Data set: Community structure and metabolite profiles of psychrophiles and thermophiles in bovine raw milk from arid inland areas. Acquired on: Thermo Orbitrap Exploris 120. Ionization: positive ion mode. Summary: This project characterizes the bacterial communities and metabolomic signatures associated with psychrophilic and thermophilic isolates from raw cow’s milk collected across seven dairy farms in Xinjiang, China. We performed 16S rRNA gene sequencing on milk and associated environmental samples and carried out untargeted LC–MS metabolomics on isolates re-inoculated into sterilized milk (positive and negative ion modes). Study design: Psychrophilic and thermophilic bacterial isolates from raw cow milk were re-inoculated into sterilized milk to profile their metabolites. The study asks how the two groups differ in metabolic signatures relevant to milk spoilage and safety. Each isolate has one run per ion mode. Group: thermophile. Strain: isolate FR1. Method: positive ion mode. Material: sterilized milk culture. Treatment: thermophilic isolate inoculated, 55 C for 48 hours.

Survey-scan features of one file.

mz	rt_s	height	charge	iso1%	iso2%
489.319	384	1.2e5	-	-	-
395.186	384	1.2e5	-	-	-
581.407	384	2.5e5	-	-	-
561.870	384	2.1e5	2	72	-
343.287	384	1.8e5	-	-	-
565.382	384	1.6e5	3	87	-
578.407	384	1.2e5	3	89	-
559.393	384	3.3e5	2	82	-
490.313	384	3.2e5	-	-	-
721.982	384	2.7e5	1	38	-
340.395	384	2.0e5	-	-	-
790.630	384	1.5e5	-	-	-
563.731	384	1.3e5	-	-	-
585.906	384	1.2e5	-	-	-
539.166	384	1.0e5	-	-	-
583.397	385	6.2e5	-	-	-
454.831	385	3.9e5	-	-	-
571.905	385	3.8e5	2	58	-
719.504	385	2.9e5	-	-	-
446.317	385	2.4e5	-	-	-
607.387	385	2.2e5	-	-	-
856.506	385	1.4e5	-	-	-
193.159	385	1.2e5	-	-	-
596.395	385	1.1e5	-	-	-
409.202	385	7.5e5	1	26	-
332.260	385	1.7e5	-	-	-
385.836	385	1.2e5	-	-	-
427.212	385	1.1e5	-	-	-
123.092	385	1.1e5	-	-	-
400.380	385	4.7e5	1	27	-
537.381	385	4.5e5	2	54	-
356.390	385	1.8e5	-	-	-
429.090	385	1.2e5	-	-	-
679.462	386	4.9e5	-	-	-
539.858	386	3.5e5	2	69	-
700.468	386	3.1e5	-	-	-
463.846	386	5.7e5	2	30	-
697.993	386	3.4e5	-	-	-
457.309	386	2.6e5	2	38	-
563.391	386	2.3e5	1	57	-
720.506	386	1.1e5	-	-	-
515.368	386	7.3e5	2	48	-
398.342	386	3.8e5	-	-	-
675.513	386	2.9e5	-	-	-
455.333	386	2.2e5	-	-	-
267.173	386	2.1e5	-	-	-
657.481	386	2.0e5	-	-	-
541.880	386	1.4e5	-	-	-
447.101	386	1.2e5	-	-	-
466.324	386	5.6e5	-	-	-
349.107	386	4.9e5	-	-	-
517.846	386	4.9e5	2	50	-
325.322	386	2.2e5	-	-	-
351.104	386	1.6e5	-	-	-
700.972	386	1.5e5	-	-	-
600.434	386	1.1e5	-	-	-
817.655	386	1.0e5	-	-	-
468.386	387	2.9e5	1	39	-
374.174	387	2.3e5	-	-	-
122.097	387	1.0e5	-	-	-
394.406	387	3.2e5	1	27	-
352.192	387	2.8e5	-	-	-
908.655	387	2.7e5	1	43	-
330.099	387	2.4e5	-	-	-
550.707	387	1.8e5	3	100	-
574.383	387	1.7e5	-	-	-
297.243	387	1.4e5	-	-	-
397.250	387	1.2e5	-	-	-
369.219	387	1.2e5	-	-	-
319.226	387	1.1e5	-	-	-
446.819	387	1.1e5	-	-	-
271.228	387	4.6e5	-	-	-
699.969	387	4.5e5	-	-	-
296.259	387	3.3e5	-	-	-
363.375	387	3.2e5	-	-	-
498.310	387	1.5e5	-	-	-
688.978	387	1.3e5	-	-	-
546.490	387	1.2e5	-	-	-
761.407	387	1.1e5	-	-	-
651.483	388	6.0e5	1	43	-
495.833	388	5.6e5	2	57	-
468.299	388	3.2e5	-	-	-
585.373	388	3.1e5	2	53	-
318.241	388	3.0e5	-	-	-
550.392	388	2.1e5	2	54	-
612.428	388	1.2e5	-	-	-
913.609	388	1.1e5	-	-	-
630.481	388	6.6e5	1	37	-
574.493	388	6.5e5	-	-	-
677.956	388	6.0e5	1	41	-
432.818	388	3.4e5	-	-	-
466.825	388	2.1e5	-	-	-
462.828	388	1.5e5	-	-	-
589.521	388	1.4e5	-	-	-
675.980	388	4.6e5	-	-	-
666.965	388	2.2e5	2	54	-
424.304	388	2.1e5	2	52	-
435.295	388	2.1e5	-	-	-
556.407	388	1.7e5	-	-	-
549.055	388	1.6e5	-	-	-
262.181	388	1.1e5	-	-	-
473.819	388	6.9e5	2	53	-
549.892	388	4.0e5	1	29	-
797.323	388	2.6e5	1	40	-
552.370	388	1.8e5	2	76	-
536.366	388	1.8e5	-	-	-
453.295	388	1.4e5	-	-	-
512.417	388	1.1e5	-	-	-
678.458	389	5.0e5	2	49	-
431.313	389	4.7e5	-	-	-
625.338	389	4.3e5	1	45	-
600.508	389	3.3e5	-	-	-
454.283	389	2.5e5	-	-	-
792.368	389	2.3e5	-	-	-
534.379	389	1.8e5	3	67	-
563.360	389	3.0e5	2	70	-
603.356	389	2.3e5	-	-	-
368.260	389	2.0e5	-	-	-
468.801	389	1.7e5	-	-	-
455.353	389	1.4e5	-	-	-
339.233	389	3.5e5	-	-	-
569.428	389	1.4e5	-	-	-
299.259	389	1.1e5	-	-	-
537.683	389	1.0e5	-	-	-
363.699	389	1.0e5	-	-	-
451.806	390	7.7e5	2	48	-
441.332	390	5.7e5	2	48	-
444.311	390	4.3e5	2	45	-
591.410	390	3.0e5	1	45	-
541.378	390	2.6e5	-	-	-
286.311	390	2.6e5	-	-	-
636.439	390	2.5e5	-	-	-
561.886	390	2.2e5	-	-	-
880.624	390	2.2e5	-	-	-
654.469	390	2.1e5	-	-	-
433.179	390	1.9e5	-	-	-
762.524	390	1.7e5	-	-	-
740.523	390	1.6e5	-	-	-
455.161	390	1.6e5	-	-	-
519.867	390	1.4e5	-	-	-
478.237	390	1.4e5	-	-	-
599.740	390	1.3e5	-	-	-
613.455	390	1.3e5	-	-	-
454.786	390	1.2e5	-	-	-
841.553	390	1.2e5	-	-	-
475.299	390	1.0e5	-	-	-
539.371	390	7.1e5	-	-	-
408.421	390	6.9e5	1	22	-
536.893	390	6.7e5	-	-	-
864.628	390	4.1e5	1	59	-
446.287	390	3.3e5	-	-	-
547.383	390	3.1e5	1	42	-
645.453	390	2.3e5	-	-	-
266.249	390	2.1e5	-	-	-
440.815	390	1.8e5	-	-	-
512.381	390	1.7e5	-	-	-
680.433	390	1.5e5	-	-	-
658.450	390	1.5e5	-	-	-
450.206	390	1.1e5	-	-	-
655.943	390	6.3e5	2	69	-
427.316	390	4.5e5	2	55	-
836.596	390	4.3e5	1	42	-
418.802	390	1.7e5	-	-	-
495.347	390	1.4e5	-	-	-
525.401	390	1.2e5	-	-	-
542.428	390	7.2e5	1	30	-
516.345	390	7.0e5	-	-	-
675.476	390	5.6e5	1	38	-
311.165	390	3.9e5	1	24	-
718.498	390	3.2e5	-	-	-
533.371	390	3.0e5	-	-	-
432.270	390	2.5e5	-	-	-
536.031	390	2.3e5	-	-	-
394.329	390	1.6e5	-	-	-
433.320	390	1.6e5	-	-	-
723.452	390	1.5e5	-	-	-
666.466	390	1.3e5	-	-	-
116.071	390	1.1e5	-	-	-
537.395	391	2.7e5	-	-	-
407.780	391	2.6e5	2	54	-
644.952	391	1.9e5	-	-	-
372.349	391	1.8e5	-	-	-
344.317	391	1.6e5	-	-	-
653.465	391	6.6e5	2	89	-
674.471	391	5.0e5	-	-	-
679.426	391	2.3e5	-	-	-
410.258	391	1.9e5	-	-	-
658.923	391	1.5e5	-	-	-
797.526	391	2.9e5	-	-	-
521.356	391	1.9e5	-	-	-
630.444	392	7.5e5	-	-	-
635.400	392	4.5e5	1	62	-
770.539	392	1.7e5	2	74	-
327.215	392	4.6e5	-	-	-
326.379	392	4.5e5	-	-	-
541.347	392	3.4e5	2	64	-
530.356	392	2.2e5	-	-	-
468.355	392	1.4e5	-	-	-
773.016	392	1.4e5	-	-	-
322.260	392	1.2e5	-	-	-
